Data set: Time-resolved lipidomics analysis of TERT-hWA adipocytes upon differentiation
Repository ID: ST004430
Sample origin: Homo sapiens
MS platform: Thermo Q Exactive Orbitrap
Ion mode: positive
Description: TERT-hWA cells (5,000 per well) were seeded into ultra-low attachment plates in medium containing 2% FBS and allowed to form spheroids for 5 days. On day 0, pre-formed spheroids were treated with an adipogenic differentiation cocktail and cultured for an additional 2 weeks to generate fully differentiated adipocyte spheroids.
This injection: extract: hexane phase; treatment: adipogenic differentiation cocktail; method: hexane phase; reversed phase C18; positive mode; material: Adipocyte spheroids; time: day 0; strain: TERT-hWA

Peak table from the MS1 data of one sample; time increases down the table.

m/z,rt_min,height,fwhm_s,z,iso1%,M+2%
346.032,26.27,4.8e4,21,-,-,-
292.176,26.36,5.0e4,26,-,-,-
378.322,26.40,5.3e4,26,-,-,-
688.521,26.40,4.7e4,24,-,-,-
279.194,26.58,5.8e4,42,-,-,-
285.243,26.62,8.1e4,568,-,-,-
290.277,26.62,5.6e4,19,-,-,-
422.327,26.67,1.5e5,587,-,-,-
316.212,26.67,6.3e4,172,-,-,-
371.101,26.67,4.9e4,58,-,-,-
305.245,26.67,4.9e4,13,-,-,-
307.304,26.67,4.4e4,21,-,-,-
309.228,26.71,1.3e5,1036,-,-,-
379.253,26.71,8.7e4,718,-,-,-
562.521,26.71,7.0e4,297,-,-,-
761.221,26.71,6.6e4,402,-,-,-
339.178,26.71,5.9e4,66,-,-,-
751.563,26.71,5.5e4,37,-,-,-
604.791,26.71,5.0e4,19,-,-,-
409.918,26.71,4.8e4,24,-,-,-
310.201,26.75,6.2e4,87,-,-,-
363.311,26.75,4.7e4,19,-,-,-
286.165,26.80,5.9e4,11,-,-,-
253.216,26.84,8.8e4,777,-,-,-
280.176,26.84,5.1e4,21,-,-,-
524.835,26.84,5.1e4,34,-,-,-
613.184,26.89,6.6e4,502,-,-,-
384.348,26.89,6.5e4,223,-,-,-
391.306,26.89,5.4e4,29,-,-,-
274.882,26.93,1.4e5,705,-,-,-
284.267,26.93,1.0e5,974,-,-,-
330.170,26.93,9.0e4,705,-,-,-
295.116,26.98,1.3e5,582,-,-,-
341.094,26.98,7.6e4,478,-,-,-
832.242,26.98,6.3e4,332,-,-,-
358.223,26.98,6.0e4,32,-,-,-
268.199,26.98,5.8e4,26,-,-,-
287.148,26.98,4.8e4,40,-,-,-
323.182,26.98,4.6e4,26,-,-,-
420.320,27.02,2.3e5,699,-,-,-
411.173,27.02,1.3e5,683,-,-,-
298.246,27.02,7.2e4,310,-,-,-
304.212,27.02,6.0e4,66,-,-,-
389.112,27.02,6.0e4,74,-,-,-
314.196,27.06,1.4e5,795,-,-,-
338.269,27.06,1.3e5,563,-,-,-
313.274,27.06,1.2e5,667,-,-,-
665.461,27.06,8.9e4,617,-,-,-
278.269,27.06,7.5e4,587,-,-,-
353.230,27.06,6.1e4,85,-,-,-
428.129,27.06,5.9e4,37,-,-,-
353.194,27.06,5.8e4,26,-,-,-
364.257,27.06,5.6e4,24,-,-,-
329.158,27.11,1.7e5,587,-,-,-
392.229,27.11,7.7e4,574,-,-,-
362.227,27.11,7.6e4,510,-,-,-
594.603,27.11,7.6e4,231,-,-,-
516.427,27.11,7.0e4,175,-,-,-
774.274,27.11,6.5e4,175,-,-,-
279.180,27.11,6.3e4,220,-,-,-
529.462,27.11,6.2e4,90,-,-,-
292.176,27.11,6.0e4,42,-,-,-
355.173,27.11,5.9e4,103,-,-,-
902.819,27.11,5.2e4,19,-,-,-
380.280,27.15,1.6e5,587,-,-,-
283.116,27.15,1.3e5,587,-,-,-
389.346,27.15,9.3e4,721,-,-,-
646.460,27.15,7.6e4,584,-,-,-
332.897,27.15,6.8e4,350,-,-,-
267.269,27.15,5.9e4,98,-,-,-
281.211,27.15,5.2e4,40,-,-,-
350.218,27.15,5.2e4,29,-,-,-
399.250,27.15,5.1e4,29,-,-,-
468.873,27.15,4.6e4,21,-,-,-
267.158,27.20,1.3e5,838,-,-,-
295.227,27.20,1.2e5,742,-,-,-
420.260,27.20,7.8e4,678,-,-,-
271.227,27.20,7.1e4,579,-,-,-
336.238,27.20,6.5e4,34,-,-,-
400.885,27.20,6.2e4,140,-,-,-
551.515,27.20,5.7e4,26,-,-,-
277.142,27.24,1.2e5,670,-,-,-
666.688,27.24,6.4e4,117,-,-,-
307.189,27.24,5.7e4,56,-,-,-
364.175,27.24,5.4e4,24,-,-,-
408.333,27.24,5.2e4,11,-,-,-
274.165,27.28,1.4e5,771,-,-,-
260.150,27.28,1.1e5,737,-,-,-
407.280,27.28,8.7e4,718,-,-,-
387.136,27.28,6.2e4,228,-,-,-
567.575,27.28,6.1e4,58,-,-,-
326.269,27.33,1.2e5,542,-,-,-
256.176,27.33,8.9e4,1168,-,-,-
402.825,27.33,8.5e4,667,-,-,-
257.211,27.33,6.9e4,125,-,-,-
520.437,27.33,6.4e4,327,-,-,-
332.840,27.33,6.3e4,273,-,-,-
688.201,27.33,5.0e4,29,-,-,-
272.186,27.37,2.2e5,942,-,-,-
414.313,27.37,1.7e5,601,-,-,-
261.243,27.37,1.3e5,708,-,-,-
281.248,27.37,1.3e5,750,-,-,-
311.185,27.37,9.5e4,777,-,-,-
464.293,27.37,9.4e4,587,-,-,-
476.419,27.37,8.9e4,595,-,-,-
338.342,27.37,7.9e4,138,-,-,-
349.237,27.37,7.5e4,544,-,-,-
405.264,27.37,7.3e4,159,-,-,-
419.352,27.37,6.7e4,87,-,-,-
328.249,27.37,6.4e4,40,-,-,-
265.105,27.37,6.1e4,257,-,-,-
329.211,27.37,5.5e4,77,-,-,-
294.155,27.42,2.0e5,849,-,-,-
257.190,27.42,1.9e5,665,-,-,-
265.217,27.42,1.9e5,750,-,-,-
285.131,27.42,1.7e5,587,-,-,-
251.201,27.42,1.5e5,542,-,-,-
352.306,27.42,1.3e5,801,-,-,-
332.207,27.42,1.3e5,657,-,-,-
531.478,27.42,1.0e5,504,-,-,-
347.890,27.42,8.1e4,167,-,-,-
462.147,27.42,7.9e4,169,-,-,-
327.382,27.42,7.2e4,74,-,-,-
323.182,27.42,7.1e4,109,-,-,-
276.145,27.42,7.0e4,183,-,-,-
261.131,27.42,6.8e4,32,-,-,-
626.213,27.42,6.7e4,178,-,-,-
311.295,27.42,6.7e4,114,-,-,-
391.264,27.42,6.1e4,159,-,-,-
322.296,27.42,5.7e4,50,-,-,-
536.804,27.42,5.6e4,42,-,-,-
363.253,27.46,2.3e5,699,-,-,-
315.253,27.46,1.7e5,705,-,-,-
256.264,27.46,1.4e5,897,-,-,-
304.176,27.46,1.2e5,732,-,-,-
470.246,27.46,1.1e5,598,-,-,-
251.164,27.46,1.0e5,849,-,-,-
260.194,27.46,9.4e4,742,-,-,-
376.233,27.46,8.8e4,582,-,-,-
702.537,27.46,6.8e4,308,-,-,-
334.837,27.46,5.9e4,79,-,-,-
628.194,27.46,5.8e4,215,-,-,-
268.199,27.46,5.5e4,21,-,-,-
284.222,27.46,5.4e4,19,-,-,-
430.126,27.46,5.0e4,13,-,-,-
287.148,27.46,5.0e4,48,-,-,-
299.185,27.46,4.9e4,16,-,-,-
334.186,27.50,1.6e5,651,-,-,-
255.196,27.50,1.3e5,793,-,-,-
297.169,27.50,9.1e4,774,-,-,-
299.258,27.50,9.0e4,724,-,-,-
389.269,27.50,7.4e4,244,-,-,-
267.232,27.50,7.3e4,491,-,-,-
357.919,27.50,7.2e4,297,-,-,-
273.139,27.50,6.5e4,138,-,-,-
300.181,27.50,6.3e4,356,-,-,-
371.101,27.50,5.8e4,69,-,-,-
325.293,27.50,5.4e4,101,-,-,-
279.232,27.55,1.6e5,665,-,-,-
269.175,27.55,1.4e5,598,-,-,-
460.306,27.55,6.1e4,90,-,-,-
262.913,27.59,2.0e5,337,-,-,-
336.202,27.59,1.4e5,547,-,-,-
557.446,27.59,8.6e4,886,-,-,-
297.279,27.59,7.8e4,448,-,-,-
388.860,27.59,7.1e4,218,-,-,-
339.289,27.59,5.0e4,42,-,-,-
283.176,27.64,6.4e4,90,-,-,-
659.514,27.64,5.7e4,16,-,-,-
555.177,27.64,5.5e4,103,-,-,-
458.844,27.64,5.2e4,16,-,-,-
364.234,27.68,8.5e4,478,-,-,-
322.869,27.68,6.7e4,156,-,-,-
339.178,27.68,6.3e4,71,-,-,-
384.347,27.68,5.4e4,13,-,-,-
408.332,27.68,5.1e4,37,-,-,-
276.262,27.68,5.0e4,50,-,-,-
316.175,27.73,8.4e4,662,-,-,-
279.195,27.73,5.8e4,64,-,-,-
563.822,27.73,5.6e4,56,-,-,-
271.153,27.77,1.1e5,798,-,-,-
320.872,27.77,9.2e4,188,-,-,-
374.327,27.77,7.7e4,558,-,-,-
386.919,27.77,7.5e4,127,-,-,-
360.238,27.77,5.9e4,24,-,-,-
751.563,27.77,5.6e4,32,-,-,-
372.320,27.81,2.3e5,683,-,-,-
638.657,27.81,7.8e4,351,-,-,-
301.164,27.81,7.7e4,438,-,-,-
278.160,27.81,6.6e4,56,-,-,-
265.180,27.86,1.1e5,576,-,-,-
310.223,27.86,7.6e4,705,-,-,-
378.321,27.86,5.7e4,66,-,-,-
402.358,27.86,5.6e4,79,-,-,-
251.001,27.90,2.3e5,603,-,-,-
366.264,27.90,1.4e5,590,-,-,-
427.847,27.90,8.3e4,697,-,-,-
391.311,27.90,6.8e4,470,-,-,-
400.249,27.90,6.5e4,109,-,-,-
389.112,27.90,6.0e4,16,-,-,-
